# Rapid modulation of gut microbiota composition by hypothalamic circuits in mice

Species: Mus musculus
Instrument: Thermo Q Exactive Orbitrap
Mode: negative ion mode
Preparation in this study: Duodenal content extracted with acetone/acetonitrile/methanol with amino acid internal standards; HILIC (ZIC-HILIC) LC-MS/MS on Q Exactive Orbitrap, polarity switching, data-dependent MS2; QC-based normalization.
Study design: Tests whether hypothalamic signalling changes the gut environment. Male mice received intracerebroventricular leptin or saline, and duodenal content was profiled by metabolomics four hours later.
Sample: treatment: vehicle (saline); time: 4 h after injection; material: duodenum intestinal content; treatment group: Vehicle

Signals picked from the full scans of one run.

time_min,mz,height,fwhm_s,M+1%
9.92,107.9951,4.5e4,32,-
9.92,156.0676,4.2e4,32,-
9.92,91.0975,4.0e4,25,-
9.97,329.1832,4.8e5,16,-
9.97,275.0537,3.9e5,32,-
9.97,365.1599,2.9e5,13,-
9.97,391.1657,2.8e5,10,-
9.97,342.1672,2.0e5,16,-
9.97,412.2204,1.4e5,16,-
9.97,427.1429,1.1e5,9,-
9.97,197.0230,6.7e4,74,-
9.97,133.0570,6.4e4,38,-
9.97,131.0726,6.1e4,141,-
9.97,303.1754,5.8e4,19,-
9.97,115.0414,4.7e4,42,-
10.02,90.9900,7.1e4,22,-
10.02,302.1180,6.4e4,16,-
10.02,304.2365,4.3e4,26,-
10.07,409.1858,3.9e5,13,-
10.07,373.2096,3.1e5,16,-
10.07,439.2196,1.8e5,19,-
10.07,317.0103,1.6e5,13,-
10.07,381.2149,4.8e4,19,-
10.07,458.2248,3.3e4,19,-
10.13,68.9958,3.8e5,19,-
10.13,389.2041,3.0e5,13,-
10.13,353.1410,2.6e5,16,-
10.13,327.0934,2.5e5,22,-
10.13,249.0914,2.2e5,13,-
10.13,273.0200,2.0e5,38,-
10.13,425.1809,1.5e5,28,-
10.13,390.8701,1.4e5,38,-
10.13,471.2569,1.1e5,19,-
10.13,346.1621,1.0e5,13,-
10.13,300.1563,7.3e4,16,-
10.13,114.0208,6.5e4,80,-
10.13,183.0052,6.0e4,61,-
10.13,199.0022,4.5e4,16,-
10.18,317.0645,3.7e5,19,-
10.18,378.1633,3.3e5,9,-
10.18,189.8588,2.5e5,25,-
10.18,403.2199,2.2e5,13,-
10.18,80.9778,2.0e5,41,-
10.18,400.2199,1.9e5,13,-
10.18,354.1441,1.7e5,16,-
10.18,472.2404,1.4e5,22,-
10.18,102.9578,1.4e5,22,-
10.18,90.9934,1.2e5,22,-
10.18,296.9812,9.2e4,19,-
10.18,78.9192,8.0e4,44,-
10.18,120.0712,7.5e4,25,-
10.18,381.1544,6.8e4,16,-
10.18,360.1778,6.6e4,22,-
10.18,132.9747,6.0e4,32,-
10.18,408.8809,4.7e4,19,-
10.23,360.0715,6.8e5,13,-
10.23,244.1304,4.5e5,16,-
10.23,233.9303,3.0e5,38,-
10.23,267.9525,2.7e5,35,-
10.23,249.9423,2.7e5,35,-
10.23,221.9032,2.7e5,28,-
10.23,345.1780,2.0e5,28,-
10.23,203.9373,1.8e5,32,-
10.23,184.9935,1.3e5,28,-
10.23,435.1888,9.2e4,16,-
10.23,80.9172,6.4e4,54,-
10.23,63.9926,5.1e4,44,-
10.23,150.9815,5.1e4,28,-
10.23,143.9532,4.7e4,25,-
10.23,142.9451,4.5e4,25,-
10.28,337.0442,7.8e5,13,-
10.28,287.0520,6.4e5,13,-
10.28,259.8159,6.0e5,13,-
10.28,187.8618,4.0e5,22,-
10.28,186.9347,2.0e5,38,20
10.28,193.8162,2.0e5,25,-
10.28,219.8460,1.7e5,19,-
10.28,116.9299,1.1e5,22,-
10.28,457.2411,6.5e4,22,-
10.28,384.0906,6.1e4,13,-
10.28,191.8561,5.7e4,19,-
10.34,229.9375,5.7e5,38,-
10.34,138.9718,3.2e5,13,-
10.34,245.1144,3.1e5,13,-
10.34,91.0286,2.6e5,25,-
10.34,332.1252,1.9e5,13,-
10.34,145.0518,1.5e5,44,-
10.34,188.9428,1.2e5,41,-
10.34,96.9611,1.2e5,28,-
10.34,175.9427,8.2e4,32,-
10.34,302.0729,7.6e4,25,-
10.34,134.0009,5.6e4,125,-
10.34,350.1096,4.7e4,38,-
10.39,444.2098,7.0e5,19,-
10.39,375.1885,6.8e5,13,-
10.39,98.9499,4.7e5,22,-
10.39,236.9714,4.4e5,22,-
10.39,513.2671,3.8e5,22,17
10.39,124.9563,3.7e5,16,-
10.39,116.0367,2.5e5,80,-
10.39,248.9219,2.4e5,28,-
10.39,411.1653,2.3e5,13,-
10.39,112.9891,2.2e5,19,-
10.39,236.0052,1.0e5,16,-
10.39,371.1937,9.0e4,29,-
10.39,245.9473,7.6e4,32,-
10.39,235.9539,7.2e4,19,-
10.39,85.0300,7.1e4,32,-
10.39,114.9275,6.8e4,13,-
10.39,427.1785,6.3e4,28,-
10.39,146.9672,5.6e4,19,-
10.39,100.9345,5.5e4,19,-
10.39,163.0623,5.4e4,32,-
10.39,227.9371,3.8e4,22,-
10.44,120.0137,4.3e5,25,-
10.44,318.1672,3.8e5,28,-
10.44,91.0275,3.6e5,25,-
10.44,320.1289,1.4e5,16,-
10.44,329.1834,1.3e5,16,-
10.44,157.9323,9.7e4,51,-
10.44,231.9441,8.3e4,22,-
10.44,137.0256,7.6e4,22,-
10.44,144.9246,7.0e4,28,-
10.44,185.9483,6.7e4,54,-
10.44,185.0575,6.6e4,73,-
10.44,255.2331,6.4e4,41,-
10.44,138.8613,6.2e4,61,-
10.44,156.0677,5.3e4,29,-
10.44,174.0241,4.1e4,16,-
10.50,309.0584,6.8e5,13,-
10.50,112.0417,3.9e5,22,-
10.50,149.0465,3.8e5,32,-
10.50,146.0834,3.7e5,16,-
10.50,614.3174,2.2e5,19,40
10.50,303.2329,2.1e5,217,-
10.50,158.0833,1.9e5,38,-
10.50,73.0296,1.8e5,80,-
10.50,190.0553,1.8e5,29,-
10.50,529.2615,1.8e5,9,-
10.50,196.0752,1.7e5,16,-
10.50,172.0990,1.7e5,25,-
10.50,125.0005,1.5e5,22,-
10.50,161.0103,1.5e5,35,-
10.50,351.1524,1.0e5,16,-
10.50,144.0314,9.6e4,38,-
10.50,428.2151,9.2e4,16,-
10.50,88.9886,9.0e4,38,-
10.50,90.9863,8.9e4,57,-
10.50,122.0869,8.8e4,44,-
10.50,134.0504,7.4e4,32,-
10.50,91.0235,6.9e4,98,-
10.50,132.0137,6.7e4,35,-
10.50,127.0050,6.5e4,32,-
10.50,289.1598,6.5e4,16,-
10.50,281.2483,5.4e4,38,-
10.50,188.0937,4.5e4,32,-
10.50,138.0321,3.8e4,22,-
10.55,146.0470,5.7e5,32,-
10.55,154.0157,5.3e5,22,-
10.55,274.1405,4.1e5,13,-
10.55,207.0516,3.6e5,70,9
10.55,68.9958,3.2e5,19,-
10.55,197.0675,2.5e5,29,20
10.55,279.2329,2.2e5,76,-
10.55,151.0623,2.1e5,44,-
10.55,147.0309,2.0e5,38,-
10.55,430.2307,1.6e5,19,-
10.55,188.0572,1.6e5,38,-
10.55,160.0448,1.6e5,86,-
10.55,172.0262,1.5e5,35,-
10.55,187.0985,1.3e5,38,-
10.55,237.0619,1.2e5,35,-
10.55,178.0520,1.2e5,29,-
10.55,90.9931,1.1e5,98,-
10.55,373.1732,1.1e5,16,-
10.55,126.0321,1.0e5,111,-
10.55,144.0137,9.9e4,13,-
10.55,126.9063,8.5e4,25,-
10.55,91.0218,7.6e4,95,-
10.55,325.2387,7.5e4,98,-
10.55,229.0062,7.4e4,22,-
10.55,115.0414,7.1e4,35,-
10.55,453.3050,7.0e4,76,-
10.55,150.0363,6.8e4,73,-
10.55,156.0314,6.7e4,22,-
10.55,600.3003,6.6e4,16,-
10.55,201.0889,6.4e4,44,-
10.55,162.0241,5.9e4,44,-
10.55,173.0828,5.7e4,51,-
10.55,295.2279,4.2e4,54,-
10.55,201.1140,3.8e4,16,-
10.55,183.0052,3.7e4,19,-
10.55,283.2641,3.7e4,25,-
10.55,194.0830,3.2e4,35,-
10.60,301.1516,5.5e5,13,-
10.60,219.0150,3.9e5,29,-
10.60,244.1304,2.7e5,13,-
10.60,239.0775,1.6e5,32,-
10.60,222.0270,1.5e5,29,-
10.60,277.0862,1.2e5,13,-
